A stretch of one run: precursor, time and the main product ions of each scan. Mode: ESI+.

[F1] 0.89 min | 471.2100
132.0650:7 173.0911:6 195.0747:67 196.0810:10 223.0723:100 224.0733:18 232.1454:7 294.1429:16 295.1476:10 322.1388:5

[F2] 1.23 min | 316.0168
105.0319:9 136.0583:5 149.0600:20 183.0337:3 201.0449:3 210.9743:65 211.9761:10 212.9688:3 228.9844:64 230.9850:3 246.9951:57 248.0000:7 248.9919:5 265.0051:100 266.0086:6 267.0014:8 283.0150:26 288.0247:4

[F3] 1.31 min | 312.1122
97.0317:2 105.0320:3 136.0602:4 149.0605:7 150.0780:100 151.0798:6 195.9805:2 210.9726:13 228.9840:13 246.9931:15 255.9535:3 265.0052:21 270.9222:2 283.0182:4

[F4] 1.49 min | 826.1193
135.0025:2 188.0714:31 189.0732:9 205.0976:9 206.0997:3 540.0010:3 622.0330:100 623.0313:12 624.0284:3

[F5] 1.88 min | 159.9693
84.9596:3 91.0501:4 97.9696:3 105.0340:2 115.0556:13 116.0616:5 117.0681:22 127.0537:5 128.0638:3 129.0577:3 143.0733:44 144.0809:100 145.0702:6 145.0840:8 155.0614:6

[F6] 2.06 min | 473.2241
72.0819:3 116.0702:11 161.0728:5 179.0871:2 195.0768:61 196.0793:5 213.0913:3 215.1400:3 223.0715:100 224.0723:13 232.1432:4 241.0785:3 294.1478:5 295.1477:3 322.1439:6

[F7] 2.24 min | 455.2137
116.0706:7 136.0778:6 140.0685:7 195.0772:45 196.0781:10 213.0880:9 223.0716:100 224.0724:13 294.1432:16 322.1382:12

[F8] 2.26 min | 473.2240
116.0714:14 122.0606:2 179.0799:3 195.0769:54 196.0798:6 213.0886:4 223.0714:100 224.0752:11 232.1443:2 294.1464:11 295.1470:2 322.1398:9

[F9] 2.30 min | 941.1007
320.0787:100 321.0827:13 322.0800:5 644.0104:46 645.0127:7

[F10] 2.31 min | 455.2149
116.0707:13 133.0736:5 173.0905:6 195.0761:73 196.0802:17 213.1220:7 223.0714:100 224.0757:12 237.1227:7 241.0764:6 294.1437:12 322.1442:6

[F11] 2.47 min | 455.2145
116.0704:15 122.0602:3 133.0757:2 161.0712:2 166.0506:3 179.0825:3 195.0769:76 196.0806:9 213.0871:3 223.0713:100 224.0748:15 232.1444:2 294.1439:8 322.1396:6

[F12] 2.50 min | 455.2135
116.0706:12 122.0590:3 161.0725:2 166.0495:3 167.0828:2 195.0765:75 196.0802:7 213.0877:3 223.0714:100 224.0746:13 232.1446:3 294.1444:10 295.1474:2 322.1385:6

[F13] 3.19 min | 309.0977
86.0973:6 116.0706:3 117.0326:10 120.0801:3 128.0705:3 134.0352:3 143.0825:8 143.1202:6 145.0283:83 146.0338:7 146.0958:5 149.0588:14 171.0756:10 173.0916:5 177.0539:100 178.0564:10

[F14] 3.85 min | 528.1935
86.0979:8 120.0800:9 129.1014:5 251.1831:7 389.2021:7 487.1704:42 488.1678:12 503.1609:7 505.1766:100 506.1836:42 507.1780:11

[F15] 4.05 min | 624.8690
393.9725:2 475.9944:2 477.9900:4 540.0057:10 558.0167:4 622.0289:100 623.0309:16

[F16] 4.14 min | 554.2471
148.0049:4 148.1191:3 211.1453:3 410.2372:3 498.2391:3 500.2109:7 501.2199:3 516.1982:4 518.2245:11 519.2240:4 534.2220:5 536.2435:13 537.2484:5 538.2337:3 551.1854:3 552.2347:9 554.2457:100

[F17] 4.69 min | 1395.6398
103.0402:5 109.0284:4 127.0386:14 141.0185:5 145.0469:3 159.0286:3 163.0588:9 169.0494:24 187.0615:13 211.0595:5 229.0702:43 230.0756:6 289.0915:100 290.0963:17 421.3496:7 422.3492:4 439.3557:15 440.3595:5 457.3659:14 458.3693:4 597.3740:3 651.4115:3

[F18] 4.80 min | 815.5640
211.1469:2 227.1443:2 229.1624:3 245.1538:2 335.2371:13 336.2389:5 337.2520:2 353.2477:51 354.2507:12 355.2616:16 356.2659:5 371.2595:100 372.2619:29 373.2712:10 374.2769:3 387.2519:2 389.2691:89 390.2720:26 391.2777:6 407.2789:33 408.2818:11

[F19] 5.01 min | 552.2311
107.0856:4 147.1156:8 215.1789:7 357.2768:5 393.2105:7 395.2260:78 396.2315:13 397.2281:4 411.2192:9 413.2369:100 414.2401:25 431.2472:34 432.2500:5 449.2572:3 493.1932:82 494.1991:21 495.1974:8 509.1937:6 511.2018:54 512.2064:16 513.2011:6 529.2059:5

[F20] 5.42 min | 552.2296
135.1153:4 215.1794:5 357.2782:7 395.2256:70 396.2308:23 397.2372:6 413.2363:93 414.2404:22 431.2442:35 432.2468:12 449.2574:12 493.1928:77 494.1953:26 495.1911:11 511.2033:100 512.2055:26 513.2082:10 529.2142:87 530.2180:25 531.2150:7 547.2238:21 548.2302:5

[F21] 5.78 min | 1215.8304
823.5399:100 824.5432:49 825.5467:13 826.5470:2

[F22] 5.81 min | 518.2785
85.0289:5 145.0479:4 147.1160:4 355.2590:5 401.2504:9 411.2220:18 412.2241:7 413.2393:4 423.3751:5 429.2310:73 430.2368:21 431.2525:12 432.2589:4 433.2257:5 445.2043:5 447.2424:91 448.2440:25 449.2560:11 450.2591:4 465.2535:100 466.2567:25 467.2612:11

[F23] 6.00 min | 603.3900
95.0872:6 109.1032:5 113.0257:6 151.0756:24 165.0918:100 166.0917:9 175.0765:7 189.0893:5 191.1036:6 205.1205:13 219.1398:10 233.1525:5 427.3514:23 428.3503:6 559.3412:8 577.3333:7 578.3469:6 595.3502:7 596.3641:6

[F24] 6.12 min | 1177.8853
339.2689:9 340.2722:2 357.2797:100 358.2828:39 359.2857:5 375.2899:28 376.2932:8 393.3003:3 767.5818:5 768.5858:3 785.5928:26 786.5958:14 787.5997:4

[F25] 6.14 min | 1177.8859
339.2691:7 357.2797:100 358.2828:29 359.2860:4 375.2899:19 376.2938:5 393.3006:2 767.5828:3 785.5930:14 786.5963:8 787.6004:2

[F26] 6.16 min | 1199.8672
413.2667:26 414.2699:7 415.2826:100 416.2860:26 417.2901:4 433.2932:14 434.2966:4 807.5737:16 808.5775:9 809.5803:2

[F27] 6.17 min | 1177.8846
339.2684:7 355.2633:3 357.2795:100 358.2828:22 359.2816:3 373.2731:6 375.2903:16 376.2959:5 393.2982:3 767.5793:3 783.5812:2 785.5923:9 786.5936:3

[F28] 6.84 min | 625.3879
393.9731:2 455.9908:2 475.9930:3 477.9891:5 540.0061:11 541.0075:3 558.0172:4 622.0288:100 623.0323:26 625.3927:20

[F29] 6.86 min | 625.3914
393.9714:3 413.9788:2 455.9886:2 475.9913:3 477.9886:5 540.0081:14 541.0084:3 558.0193:4 622.0292:100 623.0311:26 625.3923:4

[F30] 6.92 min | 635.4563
243.0902:5 261.1032:8 319.1944:9 320.1932:2 321.2363:2 337.2049:65 338.2076:18 339.1960:2 355.2158:100 356.2209:20 357.2103:3 373.2241:6 635.4532:5

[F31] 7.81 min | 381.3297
111.0376:13 112.0382:4 113.0168:3 127.0326:7 129.0487:30 130.0496:5 142.9419:4 145.0428:15 345.2748:3 347.2830:5 363.3159:8 364.3240:4 365.2988:3 366.3094:3 381.3296:100

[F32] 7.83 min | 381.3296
111.0364:14 112.0378:6 113.0237:3 127.0327:9 129.0481:29 130.0495:6 131.0268:6 145.0426:16 146.0443:4 363.3180:14 364.3210:4 365.2565:3 365.3019:13 381.3302:100

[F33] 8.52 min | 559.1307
184.8854:2 208.0354:2 223.0634:7 224.0648:2 225.0595:6 227.0454:2 269.0020:2 281.0502:3 283.0414:2 285.0096:4 299.0617:4 300.0654:2 301.0632:4 302.0595:2 355.0688:3 356.0704:4 357.0698:9 358.0692:4 373.1027:2 375.0785:2 519.2604:2 559.1318:100

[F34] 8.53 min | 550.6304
199.1320:3 207.0330:6 223.0634:20 224.0669:3 225.0441:13 227.0249:3 266.9982:3 267.9942:2 268.2628:2 281.0481:4 285.0106:8 298.3486:3 299.0601:8 300.0590:3 311.2934:6 355.0684:16 356.0746:3 359.0284:2 547.4173:2 550.6292:100

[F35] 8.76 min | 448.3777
184.8873:4 448.3737:100

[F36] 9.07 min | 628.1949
73.0469:9 149.0452:7 207.0322:5 223.0645:47 224.0660:16 225.0449:22 267.0009:11 281.0525:19 285.0099:32 286.0100:8 297.0806:7 299.0622:35 300.0634:10 341.0174:14 355.0700:100 356.0707:27 357.0679:24 359.0287:19 360.0311:7 371.1009:21 373.0898:6 429.0901:10

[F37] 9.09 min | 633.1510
73.0484:3 151.0390:2 223.0623:6 225.0536:5 226.0445:2 283.0497:3 283.2664:5 285.0070:3 287.0033:3 299.0635:6 301.0594:5 309.2794:2 311.2955:3 355.0717:7 356.0709:8 357.0669:15 358.0670:4 359.0269:3 359.0631:3 361.0257:4 431.0826:2 633.1497:100

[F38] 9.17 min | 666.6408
283.2681:11 284.8127:5 309.2829:11 311.2963:100 312.3001:29 344.7729:5 370.8123:6 391.3050:5 666.6452:20

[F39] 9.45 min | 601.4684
185.8853:5 284.8151:12 601.4639:100

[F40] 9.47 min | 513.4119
512.5024:3 513.4146:100

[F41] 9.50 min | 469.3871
466.5378:5 469.3867:100

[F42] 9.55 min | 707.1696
223.0650:5 224.0654:1 225.0461:3 281.0501:1 285.0085:2 287.0099:1 299.0648:3 300.0626:2 301.0579:2 341.0180:2 343.0182:1 355.0727:4 356.0693:5 357.0676:6 358.0679:2 359.0275:2 361.0279:3 373.1029:1 430.0887:2 431.0863:2 447.1145:2 707.1685:100

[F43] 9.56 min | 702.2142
167.0541:9 223.0623:33 225.0396:15 266.9984:14 281.0526:15 285.0114:26 297.0862:9 299.0622:34 300.0630:11 301.0589:9 341.0188:26 355.0704:100 356.0697:29 357.0670:21 359.0269:41 360.0319:11 361.0275:9 371.1003:24 372.1029:9 429.0906:27 430.0880:10 445.1165:11

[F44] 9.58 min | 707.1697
162.9069:3 223.0643:3 227.0378:3 281.0549:4 299.0629:4 301.0598:10 355.0715:7 357.0699:6 359.0237:3 361.0245:6 371.1024:4 431.0913:3 705.3872:6 707.1697:100

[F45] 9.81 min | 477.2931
82.9436:3 91.0542:3 105.0690:3 147.1179:13 177.0113:5 253.0421:100 254.0467:15 271.0526:8 309.1062:60 310.1075:14 327.1218:8 365.1696:37 366.1754:10 383.1859:3 421.2278:4 461.2677:5 462.2706:6 474.3420:4 475.2894:3 477.2861:3

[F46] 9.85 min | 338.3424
67.0554:37 69.0710:43 83.0860:100 88.0755:36 95.0862:67 97.0651:44 97.1010:80 102.0922:33 111.0786:44 121.1040:53 139.1114:52 149.1327:52 184.8858:39 254.2865:35

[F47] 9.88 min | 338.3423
83.0865:54 88.0747:29 93.0693:40 95.0838:58 97.1015:64 100.0766:43 102.0915:100 107.0824:37 109.1023:64 111.0821:35 135.1189:69 177.1637:31 284.2882:43 338.3398:62

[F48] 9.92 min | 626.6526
190.9009:5 223.0620:6 283.2642:8 297.2816:7 310.3142:5 393.9734:8 477.0019:8 477.9888:5 478.9968:6 541.0092:14 559.0223:5 623.0333:100 624.0339:74 625.0343:7

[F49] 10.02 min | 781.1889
223.0632:5 225.0592:4 266.9973:3 281.0533:3 283.0510:3 286.0120:3 287.0074:3 299.0645:5 300.0642:3 301.0621:4 341.0192:3 355.0695:16 356.0709:9 357.0673:14 358.0658:4 359.0319:6 360.0272:3 361.0254:3 371.1020:3 429.0886:3 431.0866:5 781.1879:100

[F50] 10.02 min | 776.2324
149.0453:5 223.0632:28 225.0489:7 267.0005:10 281.0519:19 285.0115:20 286.0127:6 297.0826:6 299.0624:32 300.0629:9 341.0176:16 355.0707:100 356.0722:28 357.0680:16 359.0298:25 360.0302:9 371.1008:31 372.1016:10 373.0991:6 429.0879:22 430.0898:9 445.1207:9

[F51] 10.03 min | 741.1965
147.0668:9 149.0454:18 167.0551:15 207.0334:9 221.0841:25 225.0435:30 226.0434:9 239.0928:35 281.0500:41 282.0474:12 299.0612:100 300.0641:44 301.0607:11 341.0181:37 342.0190:15 344.9780:18 355.0684:22 359.0272:50 360.0291:22 415.0357:20 416.0361:13 417.0341:14

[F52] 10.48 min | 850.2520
223.0641:24 225.0445:6 266.9984:8 281.0513:17 285.0090:14 297.0808:7 299.0628:26 301.0592:6 341.0188:13 355.0694:100 356.0704:33 357.0687:18 359.0292:29 360.0281:8 361.0262:7 371.0999:30 372.1003:15 373.0910:7 415.0365:6 429.0890:21 430.0878:12 445.1192:9

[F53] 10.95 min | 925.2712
223.0645:15 281.0530:17 285.0081:13 299.0625:26 300.0601:7 341.0198:12 355.0702:100 356.0714:34 357.0691:17 359.0306:24 360.0293:9 361.0287:6 371.1008:44 372.1054:16 373.0999:10 415.0385:8 429.0887:30 430.0891:13 431.0907:9 445.1170:14 446.1226:9 922.0112:25

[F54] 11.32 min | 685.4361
683.4370:1 685.4357:100

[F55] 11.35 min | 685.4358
685.4356:100

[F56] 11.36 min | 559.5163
557.4271:5 559.5175:100

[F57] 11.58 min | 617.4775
393.9753:3 477.9936:4 540.0067:5 559.5190:100 560.5216:39 561.5201:6 615.5789:8 617.4735:3

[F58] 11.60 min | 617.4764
540.0093:7 558.0179:2 559.5175:100 560.5212:38 561.5251:8 615.5775:8

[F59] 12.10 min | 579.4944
80.9452:5 216.9228:20 226.9532:5 577.3740:5 579.4974:100

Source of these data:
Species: Acinonyx jubatus
MS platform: maXis
Study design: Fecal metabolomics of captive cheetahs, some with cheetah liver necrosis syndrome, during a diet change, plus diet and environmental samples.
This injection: material: feces; health: unhealthy (liver necrosis syndrome or other condition)
Title: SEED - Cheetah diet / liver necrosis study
